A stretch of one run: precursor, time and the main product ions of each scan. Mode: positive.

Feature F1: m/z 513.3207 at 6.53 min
ProductMz RA
131.0774 84
146.9841 26
184.0762 27
327.1971 33
411.2110 24
449.2573 27
493.2950 66
510.2943 33
511.3047 533
513.3204 1000

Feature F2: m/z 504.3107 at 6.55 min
ProductMz RA
117.0986 47
131.0746 96
201.1009 77
230.1194 48
259.1378 69
468.3005 394
468.8015 288
501.3531 73
502.3553 91
504.3114 1000

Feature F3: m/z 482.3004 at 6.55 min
ProductMz RA
184.0780 70
201.0994 61
230.1186 68
308.2976 263
309.2974 55
446.2883 238
446.7885 221
447.7876 59
479.2883 55
482.2990 1000

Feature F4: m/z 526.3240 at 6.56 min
ProductMz RA
131.0761 94
165.0949 107
194.1076 31
201.1008 49
259.1436 37
490.3139 271
490.8170 176
491.3182 41
501.3058 28
526.3261 1000

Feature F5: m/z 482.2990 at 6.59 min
ProductMz RA
131.0755 56
149.1015 34
165.0951 51
184.0786 61
308.2985 295
309.3012 81
331.2213 40
446.2860 83
446.7822 52
482.2989 1000

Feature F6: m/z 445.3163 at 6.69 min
ProductMz RA
109.1069 30
133.1054 31
135.1232 27
149.1041 41
151.0802 34
165.0951 121
189.1332 27
255.2122 26
425.3452 52
445.3166 1000

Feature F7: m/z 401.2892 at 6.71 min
ProductMz RA
109.1056 79
121.1071 79
147.1204 83
159.1216 127
161.1383 106
173.1384 89
213.1676 106
365.3273 95
383.3322 100
401.2899 1000

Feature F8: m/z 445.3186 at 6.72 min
ProductMz RA
85.0346 62
95.0914 90
135.1228 65
145.1059 97
149.1010 148
165.0971 178
173.1360 64
189.1328 103
425.3435 74
445.3163 1000

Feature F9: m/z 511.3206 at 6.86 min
ProductMz RA
184.0751 54
201.0966 20
233.1821 20
472.1834 20
475.3124 65
475.8077 26
482.3168 31
509.2930 86
511.3191 1000

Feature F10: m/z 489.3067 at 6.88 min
ProductMz RA
87.0488 58
165.0963 48
375.2047 30
419.1864 47
453.2953 40
486.3134 38
487.3015 31
487.3442 39
489.3065 1000

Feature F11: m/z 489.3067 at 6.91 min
ProductMz RA
119.0906 58
123.1237 51
401.1672 72
419.1760 103
453.2999 74
460.3044 60
487.3795 85
489.3078 1000

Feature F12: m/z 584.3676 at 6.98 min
ProductMz RA
103.0800 25
131.0747 92
201.1019 17
259.1424 24
519.3326 25
548.3564 273
548.8601 158
549.3562 59
549.8594 22
584.3644 1000

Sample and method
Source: Mus musculus
Acquired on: impact
Preparation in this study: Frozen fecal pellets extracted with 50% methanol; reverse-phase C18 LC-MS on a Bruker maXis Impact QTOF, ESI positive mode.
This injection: time: day 0 post-infection; treatment: uninfected control; method: LC-MS C18 positive ESI, maXis Impact; health: healthy; infection phase: pre; latitude and longitude as deposited: 32.84 N, 117.26 W; extract: 50% methanol; material: feces
